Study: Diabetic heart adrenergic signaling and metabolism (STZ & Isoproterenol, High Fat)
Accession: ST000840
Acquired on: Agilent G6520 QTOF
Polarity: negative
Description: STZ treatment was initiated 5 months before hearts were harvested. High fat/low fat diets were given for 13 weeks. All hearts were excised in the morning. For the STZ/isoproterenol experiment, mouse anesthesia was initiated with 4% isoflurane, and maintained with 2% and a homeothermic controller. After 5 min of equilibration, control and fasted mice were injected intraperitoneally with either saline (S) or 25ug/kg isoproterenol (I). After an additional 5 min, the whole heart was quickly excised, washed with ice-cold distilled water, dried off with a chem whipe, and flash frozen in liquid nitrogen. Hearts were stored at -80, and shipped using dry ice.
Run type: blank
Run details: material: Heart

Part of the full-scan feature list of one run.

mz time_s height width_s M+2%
258.836 583 1.1e4 71 -
316.793 583 7.6e3 67 -
256.839 585 1.1e4 71 -
250.823 593 6.8e3 73 -
202.043 601 7.8e3 28 -
201.043 602 6.3e3 41 -
154.054 612 2.7e4 40 -
1028.223 619 7.6e3 64 -
852.355 619 7.3e3 60 -
736.440 620 9.6e3 62 75
970.266 622 7.4e3 64 -
912.309 622 6.1e3 61 -
792.400 624 1.5e4 60 -
854.352 625 7.1e3 64 -
794.397 626 2.0e4 59 -
1030.220 626 6.5e3 64 -
92.922 627 3.5e4 113 -
678.482 627 1.2e4 59 -
798.391 627 1.1e4 59 -
968.269 627 6.3e3 62 -
500.617 628 1.7e4 54 -
618.528 629 1.2e4 56 -
502.614 630 2.2e4 53 -
796.393 630 1.8e4 59 -
506.608 630 8.1e3 54 -
616.531 630 6.9e3 58 -
680.479 631 8.3e3 60 -
676.485 632 1.1e4 60 -
734.443 632 7.8e3 65 -
442.660 633 1.6e4 53 -
504.611 634 1.7e4 52 -
328.743 634 1.3e4 55 -
620.525 634 1.2e4 57 -
154.872 634 6.4e3 67 -
444.657 635 1.8e4 54 -
558.574 635 1.7e4 51 -
790.404 635 6.7e3 60 -
498.620 635 6.1e3 55 -
560.571 636 2.4e4 52 -
562.568 636 2.1e4 53 -
